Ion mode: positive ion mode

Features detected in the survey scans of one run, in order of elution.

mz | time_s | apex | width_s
582.275 | 693 | 1.8e1 | 3
335.173 | 693 | 3.1e1 | 5
601.259 | 693 | 2.3e1 | 4
1154.537 | 693 | 2.2e1 | 3
596.316 | 694 | 5.4e1 | 6
1151.521 | 694 | 2.6e1 | 6
805.468 | 694 | 2.5e1 | 3
572.250 | 694 | 2.4e1 | 6
573.244 | 694 | 2.3e1 | 4
431.203 | 695 | 1.8e1 | 2
571.755 | 695 | 1.6e1 | 5
336.273 | 695 | 4.3e1 | 6
802.947 | 695 | 3.5e1 | 5
405.270 | 695 | 2.7e1 | 5
286.125 | 696 | 5.1e1 | 7
1083.580 | 696 | 4.7e1 | 4
309.211 | 696 | 3.7e1 | 3
1085.575 | 696 | 3.7e1 | 5
1057.614 | 696 | 3.3e1 | 3
423.280 | 696 | 3.2e1 | 5
617.253 | 696 | 3.1e1 | 6
184.991 | 696 | 2.6e1 | 3
575.245 | 696 | 1.8e1 | 4
1059.103 | 696 | 1.6e1 | 6
553.286 | 696 | 6.0e1 | 6
799.446 | 696 | 5.1e1 | 4
471.239 | 696 | 3.9e1 | 4
269.182 | 696 | 3.0e1 | 3
287.124 | 696 | 2.7e1 | 4
229.150 | 696 | 2.6e1 | 4
505.253 | 696 | 2.2e1 | 5
285.130 | 696 | 1.6e1 | 6
243.219 | 697 | 7.2e1 | 6
571.250 | 697 | 6.2e1 | 8
1082.558 | 697 | 5.4e1 | 5
1084.570 | 697 | 2.6e1 | 3
1147.514 | 697 | 2.5e1 | 3
541.782 | 697 | 2.4e1 | 6
540.291 | 697 | 1.9e1 | 5
311.036 | 697 | 4.8e1 | 6
610.256 | 697 | 4.1e1 | 6
492.315 | 697 | 2.7e1 | 5
286.627 | 697 | 2.4e1 | 8
309.037 | 698 | 3.5e1 | 4
269.179 | 698 | 2.5e1 | 5
548.386 | 698 | 1.8e1 | 3
184.988 | 700 | 2.4e1 | 4
186.964 | 700 | 2.6e1 | 4
140.997 | 701 | 2.1e1 | 10
651.226 | 701 | 1.7e1 | 5
158.967 | 702 | 6.9e1 | 25
241.891 | 702 | 1.7e1 | 4
111.522 | 703 | 2.7e1 | 22
145.959 | 703 | 1.6e1 | 5
350.164 | 704 | 1.7e1 | 3
158.007 | 705 | 1.6e1 | 5
115.968 | 705 | 2.1e1 | 10
184.990 | 706 | 3.6e1 | 7
504.275 | 706 | 2.4e1 | 7
1103.061 | 708 | 1.8e1 | 7
494.338 | 709 | 2.5e1 | 5
182.975 | 709 | 3.4e1 | 3
494.332 | 709 | 2.7e1 | 5
113.018 | 709 | 1.9e1 | 19
1102.816 | 709 | 1.7e1 | 7
186.964 | 710 | 2.7e1 | 5
113.970 | 711 | 3.3e1 | 4
130.970 | 711 | 2.1e1 | 17
223.993 | 711 | 2.0e1 | 3
141.003 | 712 | 2.2e1 | 4
271.064 | 713 | 2.2e1 | 5
560.192 | 713 | 3.3e1 | 6
184.993 | 713 | 2.9e1 | 6
529.269 | 714 | 5.1e1 | 6
508.290 | 714 | 4.1e1 | 7
1013.558 | 714 | 1.6e1 | 6
158.009 | 714 | 1.9e1 | 6
660.496 | 716 | 2.4e1 | 4
616.470 | 717 | 3.4e1 | 4
111.525 | 717 | 3.1e1 | 4
128.955 | 717 | 2.8e1 | 21
241.891 | 717 | 1.8e1 | 4
572.447 | 718 | 5.5e1 | 7
158.968 | 718 | 5.6e1 | 9
182.969 | 718 | 3.3e1 | 5
223.995 | 719 | 2.5e1 | 33
511.396 | 719 | 2.2e1 | 3
113.968 | 720 | 4.5e1 | 13
533.377 | 720 | 3.0e1 | 5
498.410 | 720 | 4.5e1 | 7
542.427 | 720 | 2.5e1 | 8
512.417 | 720 | 2.4e1 | 6
467.365 | 721 | 4.6e1 | 5
115.968 | 721 | 2.5e1 | 7
489.342 | 722 | 5.0e1 | 5
331.292 | 722 | 3.1e1 | 4
433.244 | 722 | 2.4e1 | 7
111.523 | 722 | 3.6e1 | 6
100.511 | 722 | 3.6e1 | 26
672.423 | 723 | 2.4e1 | 6
356.154 | 723 | 2.2e1 | 4
468.389 | 723 | 5.2e1 | 5
352.314 | 724 | 3.8e1 | 5
140.963 | 724 | 1.5e1 | 4
411.353 | 724 | 3.1e1 | 5
140.999 | 724 | 2.9e1 | 7
322.304 | 724 | 2.4e1 | 9
393.335 | 724 | 2.0e1 | 8
115.971 | 724 | 1.8e1 | 4
141.964 | 725 | 4.6e1 | 14
184.990 | 726 | 4.3e1 | 12
128.956 | 727 | 2.3e1 | 13
436.289 | 727 | 7.1e1 | 4
415.312 | 727 | 3.6e1 | 10
651.227 | 728 | 2.9e1 | 5
650.221 | 728 | 2.2e1 | 8
445.313 | 728 | 1.7e1 | 3
619.303 | 728 | 2.5e1 | 6
262.152 | 728 | 2.5e1 | 5
393.324 | 728 | 2.2e1 | 3
337.285 | 729 | 4.6e1 | 11
349.304 | 729 | 3.8e1 | 10
186.969 | 729 | 3.5e1 | 8
598.309 | 729 | 4.7e1 | 6
523.804 | 729 | 1.8e1 | 5
574.785 | 729 | 1.7e1 | 5
278.194 | 729 | 1.7e1 | 4
276.635 | 730 | 1.8e1 | 6
478.329 | 730 | 1.7e1 | 5
296.149 | 730 | 4.1e1 | 5
499.378 | 730 | 2.8e1 | 4
115.971 | 730 | 2.3e1 | 4
158.967 | 731 | 5.8e1 | 20
518.330 | 731 | 4.2e1 | 6
371.281 | 731 | 3.5e1 | 3
275.632 | 731 | 2.5e1 | 6
591.272 | 731 | 2.0e1 | 3
595.265 | 732 | 2.7e1 | 4
337.280 | 732 | 2.8e1 | 7
532.389 | 732 | 2.2e1 | 5
298.146 | 732 | 1.7e1 | 3
143.963 | 733 | 3.0e1 | 3
182.969 | 734 | 2.9e1 | 6
277.221 | 734 | 3.0e1 | 3
139.995 | 735 | 4.3e1 | 4
158.965 | 736 | 5.4e1 | 5
139.992 | 736 | 5.1e1 | 38
113.017 | 738 | 2.3e1 | 9
433.245 | 738 | 2.9e1 | 10
141.964 | 739 | 5.1e1 | 25
165.990 | 740 | 2.3e1 | 10
357.302 | 742 | 3.2e1 | 4
115.969 | 742 | 2.6e1 | 31
145.962 | 742 | 1.7e1 | 3
335.267 | 742 | 6.5e1 | 12
369.174 | 742 | 2.0e1 | 5
415.233 | 743 | 1.9e1 | 11
184.990 | 743 | 4.0e1 | 11
241.893 | 743 | 2.1e1 | 6
128.958 | 744 | 2.7e1 | 9
112.517 | 744 | 2.1e1 | 6
143.966 | 746 | 3.4e1 | 14
241.887 | 746 | 2.1e1 | 3
139.994 | 746 | 4.8e1 | 9
556.448 | 747 | 2.5e1 | 4
415.239 | 747 | 2.4e1 | 4
113.968 | 747 | 4.2e1 | 46
141.986 | 748 | 3.0e1 | 9
481.313 | 748 | 6.3e1 | 5
143.963 | 748 | 2.9e1 | 4
145.958 | 748 | 1.8e1 | 5
355.292 | 749 | 3.7e1 | 4
184.993 | 750 | 3.6e1 | 10
433.241 | 750 | 3.3e1 | 8
263.242 | 750 | 2.8e1 | 7
517.380 | 750 | 1.6e1 | 4
539.333 | 750 | 2.1e1 | 5
240.106 | 750 | 1.8e1 | 4
412.223 | 751 | 2.5e1 | 6
154.973 | 751 | 1.8e1 | 4
415.231 | 751 | 1.6e1 | 3
158.968 | 752 | 5.3e1 | 37
288.647 | 752 | 2.2e1 | 2
550.311 | 752 | 1.6e1 | 3
112.519 | 752 | 3.0e1 | 8
289.644 | 752 | 2.8e1 | 4
544.344 | 752 | 1.6e1 | 6
512.425 | 753 | 2.9e1 | 8
512.431 | 753 | 3.5e1 | 4
149.028 | 754 | 4.6e1 | 6
184.990 | 754 | 4.2e1 | 4
335.270 | 755 | 2.8e1 | 4
473.347 | 755 | 2.3e1 | 3
517.387 | 756 | 1.8e1 | 3
130.971 | 756 | 1.7e1 | 9
141.971 | 757 | 5.2e1 | 4
143.963 | 758 | 3.7e1 | 6
128.955 | 758 | 2.0e1 | 15
313.915 | 758 | 1.6e1 | 13
158.007 | 760 | 1.8e1 | 13
